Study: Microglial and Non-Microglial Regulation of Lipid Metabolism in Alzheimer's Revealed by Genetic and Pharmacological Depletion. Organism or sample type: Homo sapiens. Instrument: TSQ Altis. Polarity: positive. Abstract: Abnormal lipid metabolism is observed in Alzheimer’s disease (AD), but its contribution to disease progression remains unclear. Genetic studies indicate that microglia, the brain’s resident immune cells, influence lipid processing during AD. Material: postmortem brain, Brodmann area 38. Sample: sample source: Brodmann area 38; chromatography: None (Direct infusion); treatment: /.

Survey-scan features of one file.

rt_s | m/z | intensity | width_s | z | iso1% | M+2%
343 | 885.4 | 3.4e5 | 16 | - | - | -
344 | 921.6 | 4.3e5 | 5 | - | - | -
344 | 910.4 | 4.1e5 | 323 | - | - | -
344 | 992.5 | 2.7e5 | 18 | - | - | -
345 | 808.8 | 4.1e5 | 4 | - | - | -
345 | 911.0 | 3.5e5 | 31 | - | - | -
345 | 936.2 | 3.2e5 | 14 | - | - | -
345 | 923.0 | 3.2e5 | 16 | - | - | -
345 | 963.2 | 3.2e5 | 20 | - | - | -
345 | 983.1 | 2.8e5 | 14 | - | - | -
345 | 860.2 | 2.2e5 | 12 | - | - | -
345 | 984.7 | 3.6e5 | 8 | - | - | -
345 | 943.4 | 3.5e5 | 13 | - | - | -
346 | 940.1 | 4.1e5 | 22 | - | - | -
346 | 871.1 | 3.2e5 | 10 | - | - | -
346 | 942.3 | 3.1e5 | 30 | - | - | -
346 | 986.9 | 2.9e5 | 8 | - | - | -
346 | 883.0 | 2.7e5 | 6 | - | - | -
346 | 979.7 | 2.2e5 | 6 | - | - | -
347 | 914.4 | 4.2e5 | 8 | - | - | -
347 | 628.1 | 4.1e5 | 23 | - | - | -
347 | 957.3 | 4.0e5 | 14 | - | - | -
347 | 899.7 | 3.9e5 | 18 | - | - | -
347 | 870.0 | 3.4e5 | 13 | - | - | -
347 | 902.3 | 2.9e5 | 13 | - | - | -
347 | 998.5 | 2.7e5 | 24 | - | - | -
347 | 976.3 | 2.4e5 | 14 | - | - | -
348 | 949.7 | 3.7e5 | 51 | - | - | -
348 | 894.8 | 3.2e5 | 19 | - | - | -
348 | 967.7 | 3.2e5 | 31 | - | - | -
348 | 956.4 | 3.1e5 | 41 | - | - | -
349 | 827.3 | 4.3e5 | 31 | - | - | -
349 | 868.3 | 3.6e5 | 10 | - | - | -
349 | 999.4 | 3.5e5 | 6 | - | - | -
349 | 925.0 | 2.9e5 | 9 | - | - | -
349 | 958.8 | 2.7e5 | 10 | - | - | -
349 | 638.1 | 3.9e5 | 10 | - | - | -
349 | 980.2 | 3.8e5 | 8 | - | - | -
349 | 838.4 | 3.5e5 | 8 | - | - | -
349 | 942.7 | 3.1e5 | 11 | - | - | -
349 | 935.8 | 3.0e5 | 24 | - | - | -
349 | 961.2 | 3.0e5 | 18 | - | - | -
349 | 919.4 | 2.6e5 | 9 | - | - | -
350 | 690.3 | 4.4e5 | 10 | - | - | -
350 | 871.7 | 4.1e5 | 34 | - | - | -
350 | 879.2 | 3.8e5 | 6 | - | - | -
350 | 926.9 | 3.7e5 | 22 | - | - | -
350 | 956.9 | 3.5e5 | 13 | - | - | -
350 | 864.2 | 3.2e5 | 22 | - | - | -
350 | 989.0 | 3.0e5 | 10 | - | - | -
350 | 954.4 | 2.9e5 | 23 | - | - | -
351 | 807.2 | 4.3e5 | 6 | - | - | -
351 | 726.1 | 4.3e5 | 20 | - | - | -
351 | 847.8 | 4.2e5 | 18 | - | - | -
351 | 924.3 | 4.1e5 | 42 | - | - | -
351 | 665.8 | 3.9e5 | 13 | - | - | -
351 | 842.1 | 3.9e5 | 18 | - | - | -
351 | 997.8 | 3.6e5 | 19 | - | - | -
351 | 964.3 | 3.5e5 | 30 | - | - | -
351 | 927.5 | 3.3e5 | 25 | - | - | -
351 | 938.2 | 3.0e5 | 19 | - | - | -
352 | 916.1 | 4.3e5 | 15 | - | - | -
352 | 918.6 | 3.6e5 | 24 | - | - | -
352 | 906.5 | 3.5e5 | 64 | - | - | -
352 | 941.9 | 3.1e5 | 5 | - | - | -
352 | 901.2 | 3.0e5 | 22 | - | - | -
352 | 879.9 | 2.6e5 | 10 | - | - | -
353 | 890.4 | 4.3e5 | 5 | - | - | -
353 | 993.5 | 4.1e5 | 68 | 1 | 87 | -
353 | 962.3 | 3.4e5 | 17 | - | - | -
353 | 952.3 | 3.0e5 | 6 | - | - | -
353 | 866.9 | 2.7e5 | 14 | - | - | -
353 | 955.3 | 2.3e5 | 14 | - | - | -
354 | 880.7 | 4.4e5 | 6 | - | - | -
354 | 845.0 | 4.0e5 | 14 | - | - | -
354 | 898.6 | 3.5e5 | 38 | - | - | -
354 | 893.0 | 3.4e5 | 9 | - | - | -
354 | 873.0 | 3.0e5 | 35 | - | - | -
354 | 851.1 | 3.0e5 | 4 | - | - | -
354 | 973.7 | 3.0e5 | 30 | - | - | -
354 | 969.7 | 2.6e5 | 20 | - | - | -
354 | 826.7 | 4.2e5 | 10 | - | - | -
354 | 868.8 | 3.4e5 | 25 | - | - | -
354 | 858.6 | 3.4e5 | 17 | - | - | -
354 | 920.0 | 3.2e5 | 6 | - | - | -
354 | 866.1 | 3.0e5 | 12 | - | - | -
355 | 835.2 | 4.4e5 | 7 | - | - | -
355 | 855.0 | 3.5e5 | 13 | - | - | -
356 | 716.5 | 4.3e5 | 22 | - | - | -
356 | 899.6 | 4.1e5 | 19 | - | - | -
356 | 877.0 | 3.0e5 | 10 | - | - | -
357 | 672.4 | 4.4e5 | 22 | - | - | -
357 | 826.0 | 4.1e5 | 4 | - | - | -
357 | 836.5 | 4.0e5 | 29 | - | - | -
357 | 714.7 | 4.0e5 | 20 | - | - | -
357 | 854.0 | 3.4e5 | 8 | - | - | -
357 | 908.3 | 3.2e5 | 14 | - | - | -
357 | 902.2 | 3.0e5 | 14 | - | - | -
357 | 980.4 | 2.8e5 | 30 | - | - | -
358 | 891.4 | 4.2e5 | 47 | - | - | -
358 | 889.8 | 3.8e5 | 44 | - | - | -
358 | 981.9 | 3.5e5 | 71 | - | - | -
358 | 995.8 | 3.2e5 | 7 | - | - | -
358 | 942.8 | 2.6e5 | 5 | - | - | -
358 | 932.4 | 2.5e5 | 6 | - | - | -
358 | 611.6 | 4.0e5 | 8 | - | - | -
358 | 895.8 | 3.9e5 | 26 | - | - | -
358 | 903.6 | 3.9e5 | 42 | - | - | -
358 | 963.8 | 3.7e5 | 54 | - | - | -
358 | 974.4 | 3.5e5 | 17 | - | - | -
359 | 729.3 | 4.3e5 | 19 | - | - | -
359 | 925.5 | 3.7e5 | 9 | - | - | -
359 | 897.1 | 3.7e5 | 8 | - | - | -
359 | 619.2 | 3.3e5 | 4 | - | - | -
359 | 985.9 | 3.3e5 | 26 | - | - | -
360 | 826.5 | 4.2e5 | 22 | - | - | -
360 | 859.5 | 4.1e5 | 30 | - | - | -
360 | 957.2 | 3.6e5 | 45 | - | - | -
360 | 623.7 | 3.5e5 | 19 | - | - | -
360 | 872.4 | 3.1e5 | 14 | - | - | -
361 | 940.6 | 4.4e5 | 14 | - | - | -
361 | 920.3 | 4.3e5 | 34 | - | - | -
361 | 965.8 | 3.6e5 | 26 | - | - | -
361 | 963.2 | 3.3e5 | 10 | - | - | -
361 | 882.8 | 3.1e5 | 8 | - | - | -
362 | 987.8 | 3.1e5 | 6 | - | - | -
362 | 991.6 | 3.0e5 | 19 | - | - | -
362 | 912.5 | 4.4e5 | 17 | 1 | 75 | -
362 | 621.7 | 4.1e5 | 18 | - | - | -
362 | 836.1 | 3.8e5 | 7 | - | - | -
362 | 971.6 | 3.8e5 | 14 | - | - | -
362 | 994.0 | 3.5e5 | 11 | - | - | -
362 | 978.2 | 3.2e5 | 8 | - | - | -
363 | 811.8 | 4.3e5 | 8 | - | - | -
363 | 935.0 | 3.9e5 | 14 | - | - | -
363 | 690.1 | 3.8e5 | 21 | - | - | -
363 | 894.5 | 3.7e5 | 13 | - | - | -
363 | 910.8 | 3.6e5 | 20 | - | - | -
363 | 953.6 | 3.5e5 | 6 | - | - | -
363 | 967.5 | 3.4e5 | 29 | - | - | -
363 | 955.1 | 3.3e5 | 32 | - | - | -
363 | 969.3 | 2.9e5 | 22 | - | - | -
364 | 903.1 | 4.4e5 | 12 | - | - | -
364 | 857.4 | 4.4e5 | 52 | - | - | -
364 | 654.4 | 3.6e5 | 15 | - | - | -
364 | 861.9 | 3.5e5 | 18 | - | - | -
364 | 951.5 | 3.3e5 | 24 | - | - | -
365 | 927.9 | 3.8e5 | 7 | - | - | -
365 | 941.7 | 3.3e5 | 45 | - | - | -
365 | 979.8 | 3.1e5 | 14 | - | - | -
365 | 916.2 | 2.6e5 | 9 | - | - | -
366 | 921.7 | 4.4e5 | 35 | 1 | 84 | -
366 | 843.6 | 3.8e5 | 16 | - | - | -
366 | 871.2 | 3.1e5 | 35 | - | - | -
366 | 937.8 | 3.0e5 | 38 | 1 | 88 | -
366 | 982.3 | 2.7e5 | 21 | - | - | -
366 | 851.2 | 3.5e5 | 8 | - | - | -
366 | 976.8 | 3.0e5 | 49 | - | - | -
366 | 976.0 | 3.0e5 | 33 | - | - | -
367 | 873.8 | 4.2e5 | 59 | - | - | -
367 | 604.2 | 4.0e5 | 22 | - | - | -
367 | 856.7 | 3.9e5 | 50 | - | - | -
367 | 602.3 | 3.8e5 | 34 | - | - | -
367 | 952.7 | 3.7e5 | 37 | - | - | -
367 | 627.8 | 3.6e5 | 9 | - | - | -
367 | 911.3 | 3.3e5 | 17 | 1 | 75 | -
367 | 914.5 | 3.2e5 | 13 | - | - | -
367 | 895.9 | 3.2e5 | 17 | - | - | -
367 | 970.5 | 3.1e5 | 34 | - | - | -
367 | 937.3 | 2.9e5 | 22 | - | - | -
367 | 969.8 | 2.6e5 | 4 | - | - | -
368 | 992.9 | 3.2e5 | 54 | - | - | -
368 | 954.7 | 2.9e5 | 18 | - | - | -
369 | 825.6 | 4.4e5 | 55 | - | - | -
369 | 629.2 | 4.4e5 | 14 | - | - | -
369 | 859.2 | 3.6e5 | 7 | - | - | -
370 | 940.9 | 3.5e5 | 9 | - | - | -
370 | 867.1 | 3.0e5 | 18 | - | - | -
370 | 958.5 | 2.9e5 | 21 | - | - | -
370 | 853.6 | 4.4e5 | 66 | - | - | -
370 | 877.3 | 3.8e5 | 11 | - | - | -
370 | 882.5 | 3.5e5 | 29 | - | - | -
370 | 849.2 | 3.2e5 | 8 | - | - | -
370 | 977.4 | 2.9e5 | 13 | - | - | -
371 | 610.0 | 4.2e5 | 30 | - | - | -
371 | 886.2 | 3.7e5 | 13 | - | - | -
371 | 906.0 | 3.2e5 | 24 | - | - | -
371 | 992.2 | 3.0e5 | 29 | - | - | -
371 | 862.1 | 2.9e5 | 14 | - | - | -
372 | 883.9 | 4.2e5 | 23 | - | - | -
372 | 855.0 | 3.6e5 | 5 | - | - | -
372 | 888.8 | 3.4e5 | 58 | - | - | -
372 | 832.0 | 3.0e5 | 7 | - | - | -
372 | 925.9 | 2.9e5 | 19 | - | - | -
372 | 940.2 | 2.8e5 | 18 | - | - | -
373 | 751.1 | 4.1e5 | 8 | - | - | -
373 | 955.5 | 3.8e5 | 32 | - | - | -
373 | 886.9 | 3.7e5 | 72 | - | - | -
373 | 921.3 | 3.6e5 | 34 | - | - | -
373 | 833.2 | 3.5e5 | 8 | - | - | -
